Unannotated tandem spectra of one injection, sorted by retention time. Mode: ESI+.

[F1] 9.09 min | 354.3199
mz = 184.0739,264.2683,125.0003,265.2739,185.0781,86.0976,256.2619,236.2384,117.0717,166.0643,186.0806,135.1190
INTENSITY = 1.00,0.67,0.19,0.11,0.05,0.05,0.05,0.03,0.03,0.02,0.02,0.02

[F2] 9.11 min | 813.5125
mz = 813.5116,184.0733,535.2866,519.2944,810.6003,185.0754,811.6024,536.2874,520.2948,259.2035,335.2614,336.2587,186.0790,164.0044,333.2417,337.1053,629.4835
INTENSITY = 1.00,0.53,0.09,0.08,0.05,0.04,0.03,0.02,0.01,0.01,0.01,0.01,0.01,0.01,0.01,0.01,0.01

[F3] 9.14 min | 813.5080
mz = 184.0740,813.5106,810.5957,185.0774,535.2863,811.6033,519.2895,536.2897,811.4927,753.4765,810.5291,125.0028,629.4756,186.0781,520.2925,687.6448
INTENSITY = 1.00,0.66,0.09,0.08,0.07,0.06,0.04,0.02,0.02,0.02,0.02,0.01,0.01,0.01,0.01,0.01

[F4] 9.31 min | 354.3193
mz = 184.0745,264.2694,125.0003,265.2719,185.0761,86.0989,98.9838,61.0118
INTENSITY = 1.00,0.68,0.16,0.15,0.05,0.04,0.04,0.04

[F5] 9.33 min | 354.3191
mz = 184.0741,264.2691,125.0009,265.2737,185.0743,82.0673,86.0973
INTENSITY = 1.00,0.55,0.17,0.15,0.09,0.06,0.05

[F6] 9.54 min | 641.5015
mz = 516.4779,498.4666,517.4811,260.2354,499.4716,334.3124,109.1019,261.2404,500.4804,243.2101,518.4872,332.2903,335.3110,280.2640,256.2625,623.4767,639.4153,95.0890,329.1343,123.1172,624.4991
INTENSITY = 1.00,0.56,0.35,0.31,0.23,0.14,0.08,0.07,0.06,0.06,0.05,0.05,0.05,0.04,0.04,0.04,0.04,0.04,0.03,0.03,0.03

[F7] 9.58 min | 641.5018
mz = 516.4766,498.4677,499.4673,517.4798,260.2378,334.3093,261.2331,123.1172,518.4839,500.4800,623.4999,639.4025,109.1007,126.0326,95.0869
INTENSITY = 1.00,0.71,0.39,0.37,0.35,0.26,0.09,0.08,0.08,0.07,0.07,0.06,0.06,0.05,0.05

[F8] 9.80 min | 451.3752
mz = 451.3730
INTENSITY = 1.00

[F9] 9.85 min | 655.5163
mz = 530.4927,512.4827,531.4968,334.3108,513.4850,274.2522,257.2265,338.1095,337.1029,81.0723,179.1811,123.1160,532.4990,275.2564,109.1024,95.0854,514.4865,256.2673,231.2091,637.5103,335.3159,339.1057
INTENSITY = 1.00,0.54,0.45,0.27,0.24,0.20,0.14,0.13,0.12,0.08,0.07,0.07,0.06,0.06,0.05,0.05,0.05,0.04,0.04,0.04,0.03,0.03

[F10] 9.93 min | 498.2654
mz = 495.5692,496.5733,189.0058,225.0439,494.5624,157.0168,176.9794,337.1693,185.0079,207.0150,227.0397,201.0084,127.0407,97.0313,335.2578,119.0853,279.0874,335.1476,171.0306,174.9909,183.0309,339.1606
INTENSITY = 1.00,0.22,0.11,0.07,0.06,0.06,0.05,0.05,0.04,0.04,0.04,0.04,0.03,0.03,0.03,0.03,0.03,0.03,0.03,0.03,0.03,0.03

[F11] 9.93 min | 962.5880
mz = 962.5889,681.3441,683.3618,682.3463,684.3600,335.2620,337.2704,336.2613
INTENSITY = 1.00,0.06,0.04,0.02,0.02,0.01,0.01,0.01

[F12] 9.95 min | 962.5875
mz = 962.5891,681.3489,683.3586,184.0706,264.2712,618.6207,682.3447,799.5385,619.6149,684.3569,828.5580
INTENSITY = 1.00,0.09,0.06,0.04,0.04,0.03,0.03,0.02,0.02,0.02,0.02

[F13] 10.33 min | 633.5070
mz = 633.5065,355.2867,383.3146,411.3485,495.4437,405.2961,496.4541,377.2641,517.4200,378.2730,433.3251,95.0866,412.3467,467.4117,631.5248,211.1993,439.3612,517.3814,99.0792,631.4065
INTENSITY = 1.00,0.09,0.07,0.07,0.07,0.04,0.04,0.03,0.03,0.03,0.03,0.02,0.02,0.02,0.02,0.02,0.02,0.02,0.02,0.02

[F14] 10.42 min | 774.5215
mz = 184.0742,629.5424,774.5211,630.5435,628.5402,519.2942,342.3096,387.2897,495.2933,385.2750,146.9814,341.3031,520.2897,343.3112,631.5484,331.2842,185.0763,95.0867,717.4459,344.3181,496.2976,571.4787
INTENSITY = 1.00,0.95,0.89,0.77,0.31,0.30,0.28,0.28,0.22,0.20,0.17,0.15,0.12,0.12,0.11,0.09,0.08,0.08,0.07,0.07,0.07,0.07

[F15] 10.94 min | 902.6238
mz = 902.6207,505.3366,447.2895,737.4921,679.4518,795.5482,563.3707,621.4167,186.1263,736.4834,389.2555,233.1706,680.4661,157.1016,117.0914,175.1335,215.1455,796.5457,853.5886,854.5953,390.2581
INTENSITY = 1.00,0.05,0.04,0.04,0.04,0.03,0.03,0.03,0.03,0.02,0.02,0.02,0.02,0.02,0.02,0.02,0.02,0.02,0.02,0.02,0.02

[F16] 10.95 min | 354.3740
mz = 354.3728,284.2926,189.0558
INTENSITY = 1.00,0.07,0.05

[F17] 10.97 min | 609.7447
mz = 609.7462,236.2376,254.2457,575.5031,264.2678,237.2395,447.2987,563.3708,590.5831,250.2505,467.3121,389.2491,591.6017,282.3138,505.3266
INTENSITY = 1.00,0.37,0.06,0.06,0.06,0.05,0.05,0.04,0.04,0.04,0.04,0.03,0.03,0.03,0.03

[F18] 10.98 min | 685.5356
mz = 685.5381,683.4384,381.3084,575.4966,405.3023,407.3259,409.3214,429.2962,597.4904,383.3162,619.5285
INTENSITY = 1.00,0.13,0.08,0.06,0.05,0.05,0.05,0.05,0.05,0.04,0.03

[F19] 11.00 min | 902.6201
mz = 902.6205,117.0915,447.2938,621.4185,679.4652,737.5014,186.1266,563.3699,796.5422,505.3280,389.2520,305.9816,157.0993,853.5859,680.4338,175.1345,622.4261,795.5517,273.1870,244.1640
INTENSITY = 1.00,0.05,0.04,0.04,0.03,0.03,0.03,0.03,0.03,0.03,0.03,0.03,0.02,0.02,0.02,0.02,0.02,0.02,0.02,0.02

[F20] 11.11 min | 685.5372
mz = 685.5374,383.3174,407.3122,575.5047,429.3016,405.3022,386.3457,384.3192,597.4894,683.4390,513.2571,409.3339,381.3130,387.3502,647.3709,598.4886,576.5065,403.2531
INTENSITY = 1.00,0.09,0.08,0.08,0.07,0.07,0.06,0.04,0.04,0.04,0.03,0.03,0.03,0.03,0.03,0.03,0.02,0.02

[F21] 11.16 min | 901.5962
mz = 901.5981,707.4581,417.2578,899.6255,87.0453,591.3681,823.5422,736.4850,157.1242,475.2885,708.4651
INTENSITY = 1.00,0.09,0.08,0.07,0.07,0.07,0.07,0.06,0.06,0.05,0.05

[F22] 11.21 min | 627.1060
mz = 624.0343,447.2886,563.3762,365.1374,315.1224,621.4211,625.0383,438.7863,389.2488,530.3813,467.8043,542.0179,624.3781,448.2994,505.3316,409.2699,380.2451,625.2974,117.0920,380.7485,467.3101,438.2886
INTENSITY = 1.00,0.16,0.16,0.15,0.14,0.13,0.13,0.12,0.11,0.11,0.11,0.11,0.11,0.10,0.10,0.10,0.09,0.09,0.08,0.08,0.08,0.08

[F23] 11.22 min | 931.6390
mz = 931.6403,679.4582,184.0747,737.4993,447.3019,563.3765,175.1330,762.5050,117.0938,853.5681,766.5302,157.1041,762.4644,763.5016,505.3329,621.4083,795.5422,87.0449,533.3235,164.0095,186.1159,115.0750
INTENSITY = 1.00,0.05,0.04,0.04,0.03,0.03,0.03,0.03,0.03,0.03,0.03,0.03,0.03,0.03,0.02,0.02,0.02,0.02,0.02,0.02,0.02,0.02

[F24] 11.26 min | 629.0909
mz = 629.0938,366.1305,563.3685,315.1254,319.1871,389.2500
INTENSITY = 1.00,0.04,0.04,0.03,0.03,0.03

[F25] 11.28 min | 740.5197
mz = 599.5003,603.5356,164.0086,740.5184,600.5081,577.5219,697.4821,120.9660,604.5362,578.5236,265.2542,601.5147,698.4755,737.4901,737.5696,263.2392,145.9983,441.2364,135.1188,604.4886,339.2939,738.5751
INTENSITY = 1.00,0.88,0.73,0.68,0.51,0.51,0.41,0.39,0.25,0.22,0.14,0.11,0.09,0.09,0.08,0.07,0.07,0.06,0.06,0.06,0.06,0.05

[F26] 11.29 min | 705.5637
mz = 705.5648,365.1377,573.4875,184.0738,551.4994,355.2849,449.3280,366.1373,155.0714,478.3348,409.3255,574.5051,552.5099,703.5414,291.2323,601.5172
INTENSITY = 1.00,0.25,0.19,0.14,0.13,0.10,0.10,0.09,0.07,0.06,0.06,0.05,0.05,0.05,0.05,0.05

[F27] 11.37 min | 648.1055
mz = 648.1052,337.1042,338.1099,645.5318,383.3187,496.3193,157.1063,409.2690,409.7672,646.5490,621.4159,448.2925,438.2879,186.1243,458.3007,505.3317,380.2304
INTENSITY = 1.00,0.90,0.16,0.10,0.05,0.05,0.04,0.04,0.04,0.04,0.04,0.04,0.04,0.04,0.04,0.04,0.04

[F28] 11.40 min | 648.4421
mz = 648.4406,337.1058,338.1088,645.5350,380.2453,505.3313,563.3853,447.2883,467.3082,496.3277,438.2805,554.3724,351.2169,438.7994,409.2747,389.2627,646.5453
INTENSITY = 1.00,0.42,0.08,0.06,0.04,0.03,0.03,0.03,0.03,0.02,0.02,0.02,0.02,0.02,0.02,0.02,0.02

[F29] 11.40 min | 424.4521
mz = 424.4514,200.2034,228.2352,256.2652,422.4745,229.2372,365.1136,172.1664
INTENSITY = 1.00,0.11,0.02,0.02,0.02,0.01,0.01,0.01

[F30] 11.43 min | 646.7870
mz = 337.1044,505.3281,369.2987,447.2889,391.2811,397.3383,409.2680,389.2521,380.2473,383.3169,370.3059,186.1255,438.2895,525.3420,117.0919,496.3275,405.2971,563.3715,338.1050,621.4141,371.7513
INTENSITY = 1.00,0.51,0.46,0.36,0.24,0.22,0.22,0.22,0.21,0.19,0.19,0.19,0.18,0.18,0.18,0.18,0.17,0.16,0.16,0.15,0.15

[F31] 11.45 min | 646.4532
mz = 337.1053,505.3360,369.2988,383.3168,537.4872,559.4681,447.2958,538.4933,380.2501,438.2870,389.2508,621.4120,643.5649,313.2002,391.2838,525.3457,563.3637,117.0910,622.4216,475.2928,331.2184,409.7691
INTENSITY = 1.00,0.44,0.39,0.35,0.34,0.32,0.31,0.30,0.26,0.25,0.23,0.22,0.20,0.19,0.17,0.17,0.17,0.16,0.16,0.16,0.15,0.15

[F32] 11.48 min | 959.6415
mz = 959.6390,957.6576,649.4122,707.4489,337.0984,591.3714,957.1470,117.0903,99.0804,679.4674,475.2874,881.5840,533.3201,87.0459,766.4969,795.5447,940.6245,765.5070,823.5485,939.6227,287.1847
INTENSITY = 1.00,0.07,0.07,0.05,0.05,0.04,0.04,0.04,0.04,0.03,0.03,0.03,0.03,0.03,0.03,0.03,0.03,0.03,0.03,0.03,0.03

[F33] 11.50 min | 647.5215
mz = 647.5218,337.1061,645.5405,537.4910,338.1124,391.2781,383.3149,380.2453,369.2986,496.3332,632.4208,505.3341,467.3062,632.0961,621.4094,355.2870,447.3059,397.3315,481.3072,419.3101,405.2984,409.2675
INTENSITY = 1.00,0.78,0.26,0.10,0.10,0.08,0.08,0.08,0.07,0.07,0.07,0.07,0.06,0.06,0.06,0.06,0.06,0.06,0.06,0.05,0.05,0.05

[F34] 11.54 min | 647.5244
mz = 337.1068,647.5215,645.5469,338.1102,383.3108,632.4239,264.2709,632.7413,109.1027,389.2487,391.2837
INTENSITY = 1.00,0.87,0.18,0.10,0.07,0.07,0.05,0.05,0.05,0.05,0.05

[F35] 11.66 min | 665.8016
mz = 651.4398,417.2390,447.2898,380.2460,563.3811,496.3265,591.3732,322.7144,467.8062,649.4229,622.4227,533.3384,651.7730,652.4347,409.2670,481.3120,505.3361,414.2617,475.2853,621.4205
INTENSITY = 1.00,0.96,0.80,0.77,0.75,0.70,0.66,0.65,0.63,0.61,0.59,0.56,0.55,0.54,0.52,0.52,0.51,0.50,0.49,0.48

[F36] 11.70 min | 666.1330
mz = 447.2939,409.2664,496.3170,438.2929,563.3788,621.4083,467.3076,651.4227,380.2445,389.2514,525.3493,591.3695,380.7542,651.7877,351.2214,505.3323,175.1341,423.2694,539.3541,467.8137,662.9052,157.0985
INTENSITY = 1.00,0.60,0.48,0.45,0.45,0.42,0.40,0.38,0.36,0.36,0.34,0.32,0.32,0.32,0.30,0.30,0.30,0.30,0.28,0.27,0.27,0.26

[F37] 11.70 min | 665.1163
mz = 467.3063,389.2536,505.3380,417.2435,651.7715,525.3472,438.2867,447.2912,651.4272,409.2731,622.4195,467.8111,621.4101,475.2908,342.2223,564.3837,117.0915,394.2433,534.3256,554.3673,359.2031,663.4687
INTENSITY = 1.00,0.96,0.87,0.80,0.79,0.77,0.76,0.76,0.63,0.56,0.56,0.54,0.52,0.50,0.48,0.48,0.47,0.46,0.46,0.46,0.45,0.45

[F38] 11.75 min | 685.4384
mz = 685.4370,685.2980
INTENSITY = 1.00,0.02

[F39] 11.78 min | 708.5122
mz = 607.3908,663.4537,551.3285,495.2653,664.4562,608.3920,552.3316,496.2717,665.4644,365.1365,609.3959,439.2034,497.2743,553.3344,708.5099,705.8009,440.2140,647.5227,366.1403,663.3210,706.4723,496.2117
INTENSITY = 1.00,0.90,0.86,0.58,0.48,0.43,0.31,0.22,0.12,0.11,0.09,0.07,0.06,0.06,0.03,0.03,0.03,0.03,0.02,0.02,0.01,0.01

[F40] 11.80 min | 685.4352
mz = 685.4353,609.3961
INTENSITY = 1.00,0.01

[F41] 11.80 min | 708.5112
mz = 607.3904,663.4536,551.3274,495.2662,664.4575,608.3948,552.3321,496.2699,439.2054,665.4609,609.3968,553.3367,440.2072,497.2756,708.5139,383.1384,666.4602,365.1341,607.2659,610.4078
INTENSITY = 1.00,0.86,0.85,0.66,0.41,0.41,0.33,0.22,0.10,0.09,0.08,0.06,0.03,0.03,0.03,0.02,0.01,0.01,0.01,0.01

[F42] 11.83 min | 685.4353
mz = 685.4354
INTENSITY = 1.00

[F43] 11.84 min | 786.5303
mz = 124.0879,184.0735,125.0835,123.0939,784.4818,783.5321,551.3278,782.5625,607.3850,127.0857,185.0782,663.4534,784.5710,649.5259,164.0077,146.9806,719.5845
INTENSITY = 1.00,0.71,0.33,0.10,0.09,0.08,0.08,0.07,0.07,0.06,0.06,0.06,0.06,0.05,0.05,0.04,0.04

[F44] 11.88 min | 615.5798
mz = 615.5813,337.1027
INTENSITY = 1.00,0.03

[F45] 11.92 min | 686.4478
mz = 686.4473,475.2857,563.3837,200.1224,533.3265,481.3019,481.8016,670.7846,510.3150,683.4345,467.3161,671.1160,417.2445,591.3709,452.2776,423.2666,394.7460,394.2464
INTENSITY = 1.00,0.05,0.04,0.03,0.03,0.03,0.03,0.03,0.03,0.02,0.02,0.02,0.02,0.02,0.02,0.02,0.02,0.02

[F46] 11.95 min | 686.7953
mz = 686.7939,615.4931,616.4967,438.2875,533.3254,617.5042,505.3344,679.4494,87.0450,380.2499,496.3344,475.2865,559.5197,389.2446,447.2840,365.2202,649.4147,417.2432
INTENSITY = 1.00,0.14,0.12,0.03,0.03,0.03,0.03,0.03,0.03,0.03,0.03,0.03,0.03,0.02,0.02,0.02,0.02,0.02

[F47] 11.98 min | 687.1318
mz = 687.1327,685.4357,615.4940,616.5008,617.5018,525.3503,438.2888,467.3042,389.2537,447.2933,621.4178,117.0935,481.3035,679.4519,563.3775,90.9782,684.4415,452.2862,618.5058
INTENSITY = 1.00,0.47,0.43,0.42,0.14,0.05,0.04,0.04,0.03,0.03,0.03,0.03,0.03,0.03,0.03,0.02,0.02,0.02,0.02

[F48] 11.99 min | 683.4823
mz = 615.4960,616.4980,617.4993,366.1380,90.9776,365.1373,380.2440,338.1079,409.2661,447.2869,467.3134,505.3324,438.7870,409.7698,438.2809,371.2322,467.8105,616.4249,621.4137,468.3105,607.4048,325.2109
INTENSITY = 1.00,0.44,0.07,0.06,0.06,0.04,0.04,0.04,0.03,0.03,0.02,0.02,0.02,0.02,0.02,0.02,0.02,0.02,0.02,0.02,0.01,0.01

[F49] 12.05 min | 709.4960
mz = 641.5105,642.5123,365.1369,643.5182,706.1356,705.7945,663.4474,366.1382,687.1430,607.3896,706.7983,706.4770,686.8054,90.9775,551.3234,644.5251,325.2097,642.4073,495.2625
INTENSITY = 1.00,0.39,0.17,0.08,0.04,0.04,0.03,0.03,0.03,0.03,0.03,0.03,0.02,0.02,0.02,0.02,0.02,0.02,0.01

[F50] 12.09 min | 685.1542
mz = 615.4934,616.4998,617.4982,683.4351,467.3045,615.4279,366.1385,409.2719,186.1250,438.7899,679.4498
INTENSITY = 1.00,0.36,0.14,0.09,0.08,0.07,0.05,0.05,0.05,0.05,0.04

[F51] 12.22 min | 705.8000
mz = 705.7967,365.1354,690.1270,551.3336,475.2877,607.3964,184.0686,366.1366,690.4681,568.3739,690.8000,533.3314
INTENSITY = 1.00,0.50,0.09,0.09,0.07,0.07,0.07,0.07,0.06,0.06,0.06,0.06

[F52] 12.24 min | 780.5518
mz = 184.0731,780.5482,146.9824,597.4865,721.4740,598.4890,722.4807,575.5069,576.5080,723.4899,86.0982,185.0771,465.2404,599.4868,577.5201,147.9832
INTENSITY = 1.00,0.86,0.84,0.54,0.50,0.29,0.26,0.24,0.11,0.09,0.07,0.07,0.05,0.04,0.03,0.03

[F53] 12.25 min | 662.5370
mz = 662.5392,411.3456,383.3144,405.3018,433.3274,467.4118,517.4255,523.4786,495.4492,461.3732,239.2371,489.4081,545.4549,495.2794,183.1762,496.4500,355.2883,439.3726,440.3824
INTENSITY = 1.00,0.32,0.28,0.14,0.13,0.12,0.09,0.09,0.09,0.07,0.07,0.06,0.06,0.06,0.05,0.05,0.05,0.05,0.05

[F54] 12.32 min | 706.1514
mz = 706.1475,365.1355,438.7932,383.3181,467.3113,389.2559,366.1366,409.2759,438.2805
INTENSITY = 1.00,0.23,0.08,0.05,0.04,0.04,0.04,0.04,0.04

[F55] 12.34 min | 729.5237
mz = 661.5373,662.5381,727.4678,727.9865,184.0717,685.4363,663.5413,725.8111,383.3172,686.4454,523.4705,545.4545,384.3123,727.4188
INTENSITY = 1.00,0.45,0.14,0.10,0.10,0.09,0.08,0.07,0.07,0.07,0.06,0.06,0.04,0.04

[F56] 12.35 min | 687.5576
mz = 687.5531,685.4345,383.3143,549.4869,384.3196,523.4758,409.3265,459.3456
INTENSITY = 1.00,0.21,0.14,0.11,0.09,0.08,0.06,0.06

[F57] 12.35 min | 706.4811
mz = 706.4818,365.1357,438.2863,525.3536,366.1351,383.3084,380.2429,505.3286,409.2722,438.7896,467.3014,447.2922,331.2060,679.4570,99.0823
INTENSITY = 1.00,0.26,0.09,0.07,0.06,0.05,0.05,0.05,0.05,0.05,0.05,0.05,0.04,0.04,0.04

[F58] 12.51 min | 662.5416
mz = 662.5405,383.3152,551.5054,405.2990,411.3461,573.4853,239.2365,406.2978,552.5084,384.3109,355.2846,95.0864,377.2619,407.3072,574.4868
INTENSITY = 1.00,0.34,0.25,0.17,0.11,0.11,0.10,0.08,0.07,0.07,0.07,0.06,0.05,0.05,0.04

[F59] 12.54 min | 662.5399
mz = 662.5411,383.3167,551.5019,405.2975,573.4894,384.3198,411.3438,239.2348,355.2803,552.5064,406.3056,377.2633,123.1156,591.5040
INTENSITY = 1.00,0.50,0.28,0.26,0.17,0.14,0.09,0.08,0.07,0.07,0.06,0.05,0.05,0.05

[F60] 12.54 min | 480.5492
mz = 480.5487
INTENSITY = 1.00

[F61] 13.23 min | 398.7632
mz = 337.2057,338.2109,115.9650,331.2149,319.1959,355.2173,163.0151,133.9725,124.9997,116.9724,184.0760,339.2173,313.2079,295.1979,210.9705,86.0970,320.2001,356.2163,341.1997,181.0240,332.2216,151.9806
INTENSITY = 1.00,0.27,0.18,0.17,0.17,0.13,0.12,0.11,0.11,0.10,0.08,0.07,0.06,0.05,0.05,0.05,0.04,0.04,0.04,0.04,0.04,0.04

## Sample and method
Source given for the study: food metagenome
Instrument: maXis
Preparation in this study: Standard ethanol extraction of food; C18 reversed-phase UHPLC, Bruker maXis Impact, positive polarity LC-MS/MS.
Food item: Salted Plantain Chips
Extract: ethanol
Material: food
Method: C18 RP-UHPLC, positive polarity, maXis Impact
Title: GFOP - Food - Plate9 complex
Tags: Global FoodOmics, GFOP, food, complex, metabolome, microbiome
